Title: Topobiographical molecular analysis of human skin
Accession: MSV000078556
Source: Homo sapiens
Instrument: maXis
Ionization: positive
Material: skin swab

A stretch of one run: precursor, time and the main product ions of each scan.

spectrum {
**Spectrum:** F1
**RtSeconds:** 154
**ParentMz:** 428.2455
"peak_mz","Abundance"
"184.073","100"
"104.106","74"
"226.104","53"
"125.001","48"
"410.190","33"
"221.132","22"
"415.253","21"
"151.138","20"
"109.104","17"
"158.116","17"
"171.116","17"
"171.025","16"
"247.153","16"
"209.115","16"
"349.178","16"
"151.043","15"
"182.026","15"
"248.111","15"
"255.068","15"
"211.133","14"
"286.064","14"
"331.191","14"
"383.077","14"
"250.078","14"
"259.082","14"
"353.112","14"
"425.207","14"
"129.100","13"
"160.122","13"
"219.032","13"
"219.139","13"
"223.002","13"
"239.120","13"
"245.082","13"
"295.103","13"
"296.152","13"
}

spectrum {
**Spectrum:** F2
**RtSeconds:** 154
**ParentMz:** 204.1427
"peak_mz","Abundance"
"158.117","100"
"159.121","20"
"132.104","15"
"102.054","6"
"170.053","4"
"126.101","4"
"127.112","3"
"139.117","3"
"128.022","3"
"125.052","3"
"185.086","3"
"95.085","3"
"114.029","3"
"152.025","3"
"169.124","3"
"105.033","3"
"141.091","3"
"178.085","3"
"122.108","3"
"156.171","3"
"156.935","3"
"117.068","2"
"145.111","2"
"185.062","2"
"97.028","2"
"99.044","2"
"140.106","2"
"153.115","2"
"156.044","2"
"165.089","2"
"169.090","2"
"188.068","2"
}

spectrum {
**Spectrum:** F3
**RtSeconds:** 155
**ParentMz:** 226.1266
"peak_mz","Abundance"
"207.140","100"
"209.152","97"
"207.100","93"
"127.076","90"
"209.118","58"
"123.080","53"
"149.061","53"
"189.125","51"
"137.093","49"
"123.123","46"
"105.039","37"
"111.084","37"
"91.057","36"
"105.078","36"
"155.067","36"
"155.105","36"
"185.238","36"
"109.101","35"
"202.065","35"
"202.985","35"
"133.065","33"
"143.103","33"
"160.973","33"
"213.038","33"
"214.072","33"
"97.028","32"
"99.044","32"
"151.040","32"
"169.089","32"
"170.048","32"
"186.958","32"
"190.097","32"
"207.036","32"
"108.021","31"
"110.070","31"
"165.084","31"
}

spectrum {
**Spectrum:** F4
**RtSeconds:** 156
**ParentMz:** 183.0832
"peak_mz","Abundance"
"123.044","100"
"155.070","52"
"140.048","21"
"95.050","18"
"124.048","11"
"156.074","9"
"125.023","7"
"153.054","6"
"181.049","5"
"121.100","5"
"141.052","5"
"97.030","5"
"141.960","4"
"160.073","4"
"107.014","3"
"163.073","3"
"97.967","3"
"96.051","3"
"142.049","3"
"97.064","2"
"154.056","2"
"150.065","2"
"180.070","2"
}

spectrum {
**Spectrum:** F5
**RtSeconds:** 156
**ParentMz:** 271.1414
"peak_mz","Abundance"
"247.029","100"
"195.100","47"
"153.065","43"
"217.117","43"
"167.108","42"
"231.051","40"
"165.069","39"
"211.007","39"
"236.148","35"
"149.098","32"
"151.111","30"
"185.081","30"
"229.016","30"
"141.089","28"
"140.068","27"
"169.086","27"
"174.104","27"
"250.073","27"
"253.100","27"
"153.090","26"
"219.141","26"
"251.237","26"
"268.042","26"
"123.041","25"
"141.070","25"
"147.045","25"
"154.981","25"
"173.135","25"
"174.054","25"
"217.044","25"
"232.134","25"
"252.120","25"
"265.156","25"
"95.050","24"
"128.065","24"
"211.072","24"
}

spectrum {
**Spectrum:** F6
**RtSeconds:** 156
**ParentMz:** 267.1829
"peak_mz","Abundance"
"265.140","100"
"249.113","74"
"265.100","62"
"265.039","50"
"249.149","45"
"229.019","40"
"109.097","39"
"247.028","38"
"216.096","29"
"154.064","28"
"133.104","27"
"231.122","27"
"213.117","26"
"214.119","26"
"91.053","25"
"125.101","25"
"218.112","24"
"226.105","24"
"227.091","24"
"107.047","23"
"107.109","23"
"188.087","23"
"204.148","23"
"227.022","23"
"97.065","22"
"134.097","22"
"139.006","22"
"203.148","22"
"205.128","22"
"139.114","21"
"140.009","21"
"145.098","21"
"151.065","21"
"156.052","21"
"165.122","21"
"178.070","21"
}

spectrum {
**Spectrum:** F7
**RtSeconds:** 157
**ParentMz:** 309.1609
"peak_mz","Abundance"
"234.086","100"
"307.115","64"
"307.150","40"
"207.136","39"
"278.115","38"
"179.112","36"
"260.094","36"
"108.052","35"
"155.107","35"
"172.985","35"
"220.057","35"
"227.145","35"
"228.102","35"
"151.070","33"
"157.087","33"
"235.113","33"
"291.148","33"
"84.874","32"
"279.125","32"
"307.090","32"
"95.087","31"
"119.034","31"
"149.092","31"
"181.112","31"
"193.119","31"
"293.171","31"
"197.004","29"
"218.126","29"
"292.223","29"
"293.128","29"
"306.193","29"
"105.031","28"
"121.099","28"
"153.090","28"
"163.109","28"
"219.046","28"
}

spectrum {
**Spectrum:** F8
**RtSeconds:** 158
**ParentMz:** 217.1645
"peak_mz","Abundance"
"125.095","100"
"137.095","80"
"97.101","76"
"181.081","75"
"107.084","69"
"105.032","66"
"179.120","64"
"190.077","54"
"131.089","53"
"137.056","47"
"183.099","46"
"195.052","46"
"197.045","46"
"143.105","44"
"154.034","44"
"187.063","44"
"192.070","44"
"155.065","42"
"201.150","42"
"115.054","41"
"124.084","41"
"147.043","41"
"187.122","41"
"95.088","39"
"120.054","39"
"128.058","39"
"134.039","39"
"145.103","39"
"194.104","39"
"98.975","37"
"109.100","37"
"113.063","37"
"115.074","37"
"197.113","37"
"91.057","36"
"153.091","36"
}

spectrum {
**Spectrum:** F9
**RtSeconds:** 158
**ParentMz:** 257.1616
"peak_mz","Abundance"
"221.150","100"
"111.084","84"
"221.120","71"
"163.083","65"
"164.109","62"
"224.101","62"
"214.093","58"
"156.049","53"
"223.093","51"
"171.170","49"
"153.079","47"
"177.090","47"
"130.048","45"
"181.125","45"
"185.138","45"
"247.084","45"
"124.990","44"
"134.026","44"
"117.051","42"
"119.086","42"
"149.141","42"
"158.058","42"
"185.089","42"
"222.150","42"
"109.063","40"
"119.045","40"
"137.140","40"
"165.063","40"
"233.023","40"
"110.072","38"
"116.067","38"
"123.074","38"
"131.085","38"
"155.097","38"
"163.112","38"
"238.104","38"
}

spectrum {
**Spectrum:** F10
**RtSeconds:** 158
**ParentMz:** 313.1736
"peak_mz","Abundance"
"149.059","100"
"105.033","21"
"311.150","18"
"155.067","12"
"216.102","11"
"155.104","11"
"279.127","11"
"209.090","10"
"251.108","10"
"259.106","10"
"295.141","8"
"203.138","8"
"146.059","7"
"181.086","7"
"129.070","7"
"150.062","7"
"154.064","7"
"179.071","7"
"236.077","7"
"97.063","7"
"124.051","7"
"158.118","7"
"245.191","7"
"109.028","7"
"217.100","7"
"127.110","6"
"253.106","6"
"124.988","6"
"169.064","6"
"137.114","6"
"185.131","6"
"215.092","6"
"249.186","6"
"262.100","6"
"271.006","6"
"277.121","6"
}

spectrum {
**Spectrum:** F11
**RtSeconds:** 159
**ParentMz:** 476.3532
"peak_mz","Abundance"
"459.279","100"
"133.086","45"
"460.283","25"
"177.112","25"
"221.140","12"
"267.153","10"
"265.138","9"
"265.165","9"
"283.178","9"
"327.208","7"
"131.069","6"
"460.331","6"
"223.152","6"
"461.281","6"
"337.109","5"
"353.216","5"
"415.250","5"
"317.120","5"
"150.062","5"
"159.042","5"
"281.104","5"
"105.039","5"
"298.082","4"
"164.078","4"
"167.118","4"
"309.196","4"
"421.696","4"
"179.130","4"
"252.995","4"
"266.138","4"
"301.058","4"
"373.665","4"
"181.080","4"
"239.074","4"
"257.066","4"
"280.119","4"
}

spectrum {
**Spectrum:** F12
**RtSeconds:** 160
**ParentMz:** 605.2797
"peak_mz","Abundance"
"602.210","100"
"249.110","97"
"365.138","74"
"250.115","57"
"603.706","50"
"267.121","48"
"267.162","43"
"480.144","40"
"603.220","38"
"521.680","37"
"602.713","34"
"443.236","32"
"210.076","31"
"467.114","29"
"265.141","28"
"509.167","28"
"407.161","27"
"355.196","26"
"522.188","26"
"271.094","25"
"277.824","25"
"280.192","25"
"445.228","25"
"589.690","25"
"602.834","24"
"182.072","23"
"186.040","23"
"202.099","23"
"289.149","23"
"376.214","23"
"414.735","23"
"416.076","23"
"420.183","23"
"543.150","23"
"137.058","22"
"290.045","22"
}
